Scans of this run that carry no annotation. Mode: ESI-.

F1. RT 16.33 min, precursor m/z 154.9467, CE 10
112.904;3 136.935;100 137.102;2
137.937;27 138.931;40 139.933;5
139.946;3 154.948;13

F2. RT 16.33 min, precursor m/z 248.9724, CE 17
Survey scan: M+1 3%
132.959;2 137.041;2 161.003;4
165.982;3 182.987;7 187.007;2
190.974;3 196.875;2 197.947;6
200.986;6 201.895;3 202.004;3
202.990;2 210.909;2 214.857;7
214.870;3 214.914;6 216.903;3
228.989;3 230.925;2 231.008;3
248.973;100

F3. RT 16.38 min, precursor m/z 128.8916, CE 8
100.930;14 128.890;100

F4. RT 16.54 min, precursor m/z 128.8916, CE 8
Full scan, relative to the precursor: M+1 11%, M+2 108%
128.848;26 128.878;44 128.892;100
128.974;13

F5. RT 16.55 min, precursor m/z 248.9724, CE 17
127.020;3 138.923;2 160.969;5
162.994;5 182.987;2 196.875;2
197.952;3 198.895;3 198.957;7
206.023;2 210.924;2 212.965;3
214.879;2 214.908;5 216.913;4
217.892;2 218.910;5 230.912;3
230.924;4 230.981;2 232.911;4
248.973;100

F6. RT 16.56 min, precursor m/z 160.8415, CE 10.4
117.955;21 118.031;29 118.974;5
121.027;8 134.041;27 145.891;8
160.842;100

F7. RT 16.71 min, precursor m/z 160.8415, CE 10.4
116.900;5 118.031;14 144.887;7
160.843;100

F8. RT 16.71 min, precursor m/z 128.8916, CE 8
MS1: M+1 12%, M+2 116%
128.859;17 128.876;40 128.893;100

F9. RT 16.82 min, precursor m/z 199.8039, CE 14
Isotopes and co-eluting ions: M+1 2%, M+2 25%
104.987;6 154.947;3 155.963;4
162.840;92 163.842;6 164.834;100
165.833;10 166.831;13 166.867;4
168.856;3 174.049;19 199.805;21

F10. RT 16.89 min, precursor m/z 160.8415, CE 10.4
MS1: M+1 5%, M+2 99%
160.839;100

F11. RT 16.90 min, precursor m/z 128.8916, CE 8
128.876;95 128.892;100

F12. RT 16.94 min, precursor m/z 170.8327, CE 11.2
102.025;16 102.970;19 118.974;10
119.017;7 136.919;62 136.936;53
138.865;12 170.835;100

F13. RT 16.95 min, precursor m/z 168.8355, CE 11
168.812;52 168.835;100

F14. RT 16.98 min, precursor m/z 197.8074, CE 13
145.874;2 160.839;10 162.837;100
163.150;2 163.837;1 164.811;14
164.836;33 197.805;10

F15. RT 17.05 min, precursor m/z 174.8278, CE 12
100.005;7 100.956;8 103.018;12
109.010;17 117.003;18 119.016;11
120.005;17 130.945;6 130.967;51
141.868;21 174.826;100

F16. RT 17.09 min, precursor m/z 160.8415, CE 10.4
118.030;8 122.517;6 160.842;100

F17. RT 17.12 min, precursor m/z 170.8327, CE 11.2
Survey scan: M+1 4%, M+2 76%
170.827;100

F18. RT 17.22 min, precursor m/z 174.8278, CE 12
101.007;17 118.005;11 119.005;17
119.016;12 130.955;39 174.826;100

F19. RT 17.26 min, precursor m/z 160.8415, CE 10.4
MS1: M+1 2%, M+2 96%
117.034;15 160.842;100

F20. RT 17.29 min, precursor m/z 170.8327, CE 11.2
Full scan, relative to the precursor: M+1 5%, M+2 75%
102.352;7 104.016;10 170.830;100

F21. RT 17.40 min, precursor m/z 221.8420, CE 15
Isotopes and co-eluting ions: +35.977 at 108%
112.897;22 147.892;26 155.968;7
158.903;12 166.835;12 166.867;70
167.861;20 168.829;5 168.864;100
169.863;15 170.848;11 179.843;11
182.988;7 185.875;21 186.194;5
203.803;52 203.833;98 204.830;19
205.788;14 205.826;50 207.826;10
221.843;43

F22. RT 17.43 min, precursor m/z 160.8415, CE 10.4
119.020;6 160.841;100

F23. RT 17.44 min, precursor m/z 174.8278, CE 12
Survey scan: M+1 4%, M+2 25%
102.007;17 117.037;10 119.013;50
130.967;71 140.968;44 146.030;24
174.830;100

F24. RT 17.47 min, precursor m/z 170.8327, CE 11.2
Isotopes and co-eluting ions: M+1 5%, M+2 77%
130.959;26 136.938;17 154.891;24
154.931;14 170.832;100

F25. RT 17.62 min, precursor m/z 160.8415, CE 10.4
127.865;4 160.841;100

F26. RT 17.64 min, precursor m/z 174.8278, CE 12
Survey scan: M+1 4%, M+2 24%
100.998;83 116.985;79 117.015;27
118.989;58 119.007;84 119.027;10
130.931;29 130.964;95 132.957;13
132.974;76 132.991;44 133.035;11
134.995;100 141.996;7 142.990;12
144.021;47 145.030;29 164.023;27
174.826;43

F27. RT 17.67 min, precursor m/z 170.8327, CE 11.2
136.932;11 136.947;10 154.930;16
170.833;100

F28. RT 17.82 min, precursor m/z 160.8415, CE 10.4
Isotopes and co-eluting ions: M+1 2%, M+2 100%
118.026;6 160.842;100

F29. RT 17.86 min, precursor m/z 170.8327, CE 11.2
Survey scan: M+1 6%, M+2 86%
101.007;8 116.018;32 129.042;31
130.997;32 132.996;7 136.911;8
145.034;10 170.832;100

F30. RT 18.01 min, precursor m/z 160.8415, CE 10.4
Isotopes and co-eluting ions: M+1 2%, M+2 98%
118.031;33 160.840;100

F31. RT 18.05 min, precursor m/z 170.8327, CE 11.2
102.984;63 130.089;14 138.938;28
155.911;50 170.833;100

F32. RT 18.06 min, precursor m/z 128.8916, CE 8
124.261;3 128.891;100

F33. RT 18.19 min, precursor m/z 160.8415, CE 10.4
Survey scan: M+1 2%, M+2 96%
116.981;3 160.842;100

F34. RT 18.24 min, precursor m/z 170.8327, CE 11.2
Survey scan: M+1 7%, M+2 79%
103.023;14 104.995;13 126.884;9
147.021;47 154.941;46 170.832;100

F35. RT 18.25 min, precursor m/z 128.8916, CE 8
115.696;4 115.743;3 128.890;100

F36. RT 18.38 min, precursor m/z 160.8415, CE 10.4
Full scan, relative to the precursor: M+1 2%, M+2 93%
160.805;9 160.839;100

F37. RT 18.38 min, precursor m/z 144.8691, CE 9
101.940;14 102.032;41 144.867;100

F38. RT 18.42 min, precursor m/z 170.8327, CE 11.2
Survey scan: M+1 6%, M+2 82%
128.951;22 136.943;11 139.941;13
150.981;10 154.944;7 170.831;100

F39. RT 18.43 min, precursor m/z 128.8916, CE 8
111.000;29 128.892;100

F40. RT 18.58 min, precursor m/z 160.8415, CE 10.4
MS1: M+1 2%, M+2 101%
118.026;8 160.840;100

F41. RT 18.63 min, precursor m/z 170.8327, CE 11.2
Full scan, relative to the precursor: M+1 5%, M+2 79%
101.007;5 118.019;18 126.944;6
132.997;29 136.870;16 136.938;24
154.917;17 170.833;100

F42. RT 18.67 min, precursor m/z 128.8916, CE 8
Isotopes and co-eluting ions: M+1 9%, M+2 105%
127.050;55 128.890;100

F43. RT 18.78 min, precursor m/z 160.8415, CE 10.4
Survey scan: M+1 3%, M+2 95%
160.842;100 161.128;8

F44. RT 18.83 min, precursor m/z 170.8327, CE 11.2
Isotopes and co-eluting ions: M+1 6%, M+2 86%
103.979;17 128.856;35 130.963;18
136.934;64 170.835;100

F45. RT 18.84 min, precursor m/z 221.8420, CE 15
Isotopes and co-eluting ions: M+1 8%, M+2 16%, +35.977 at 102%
110.894;14 130.891;6 140.941;6
147.887;10 166.845;32 166.858;26
168.836;15 168.860;26 168.936;9
169.857;8 183.825;5 183.868;10
184.914;5 185.855;13 186.874;6
187.858;7 191.784;6 203.832;100
204.832;31 205.799;17 205.829;29
221.845;12

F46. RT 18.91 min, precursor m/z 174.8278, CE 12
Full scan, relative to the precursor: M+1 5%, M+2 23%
102.970;37 118.052;74 118.075;4
119.006;100 130.968;55 141.864;16
145.021;32 156.911;83 157.913;22

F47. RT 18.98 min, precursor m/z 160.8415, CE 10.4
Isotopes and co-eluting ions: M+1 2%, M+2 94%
160.825;25 160.842;100

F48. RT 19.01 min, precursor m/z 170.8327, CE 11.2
136.846;14 146.029;16 162.861;45
170.832;100

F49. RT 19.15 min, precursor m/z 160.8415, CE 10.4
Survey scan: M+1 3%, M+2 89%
143.865;21 160.843;100

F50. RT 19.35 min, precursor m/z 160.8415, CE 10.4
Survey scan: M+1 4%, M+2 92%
119.040;29 123.850;16 143.875;5
160.841;100

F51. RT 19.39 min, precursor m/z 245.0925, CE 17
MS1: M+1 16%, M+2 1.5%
102.047;37 116.019;43 116.038;100
130.995;22 136.949;17 138.960;20
142.031;19 142.067;91 144.870;27
154.916;52 154.939;21 156.913;22
156.931;23 172.925;18 200.918;78
201.063;26 203.080;96 204.079;19
204.876;23 208.961;36 210.950;18
245.092;23

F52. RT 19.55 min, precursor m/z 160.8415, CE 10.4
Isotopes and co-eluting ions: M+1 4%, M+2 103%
116.890;33 118.029;6 118.993;14
128.872;10 143.841;16 160.842;100

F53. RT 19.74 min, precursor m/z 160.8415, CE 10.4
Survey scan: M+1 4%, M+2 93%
143.854;16 160.842;100

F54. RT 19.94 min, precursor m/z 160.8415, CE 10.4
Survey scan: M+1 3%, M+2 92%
118.030;11 118.896;11 127.870;35
160.839;100

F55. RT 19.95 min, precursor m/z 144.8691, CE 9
100.899;28 100.953;32 144.871;100

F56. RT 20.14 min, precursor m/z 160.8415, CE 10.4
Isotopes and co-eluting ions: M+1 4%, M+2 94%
160.814;68 160.843;100 160.898;3

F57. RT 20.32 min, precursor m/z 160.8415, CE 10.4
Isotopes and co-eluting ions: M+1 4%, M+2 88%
116.345;2 129.866;9 160.844;100

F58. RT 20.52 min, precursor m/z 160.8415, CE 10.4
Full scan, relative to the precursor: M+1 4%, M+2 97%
118.024;46 124.899;25 127.872;17
143.837;39 143.855;24 160.843;100

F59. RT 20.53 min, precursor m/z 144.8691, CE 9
102.029;41 128.996;20 144.869;100

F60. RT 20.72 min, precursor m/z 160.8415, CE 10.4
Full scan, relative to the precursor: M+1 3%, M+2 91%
106.909;32 114.904;8 160.838;100

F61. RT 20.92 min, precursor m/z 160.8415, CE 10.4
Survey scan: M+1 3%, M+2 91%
118.007;5 118.924;5 160.841;100

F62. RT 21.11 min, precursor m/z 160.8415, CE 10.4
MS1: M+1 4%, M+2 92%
116.904;6 118.038;6 118.982;3
120.938;34 134.990;33 160.840;100

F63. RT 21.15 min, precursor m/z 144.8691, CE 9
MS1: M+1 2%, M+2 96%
101.028;13 144.869;100

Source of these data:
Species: Homo sapiens
Instrument: Agilent 6550 QTOF
Clinical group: unexplained infertility
Material: follicular fluid
Method: HILIC negative mode
Run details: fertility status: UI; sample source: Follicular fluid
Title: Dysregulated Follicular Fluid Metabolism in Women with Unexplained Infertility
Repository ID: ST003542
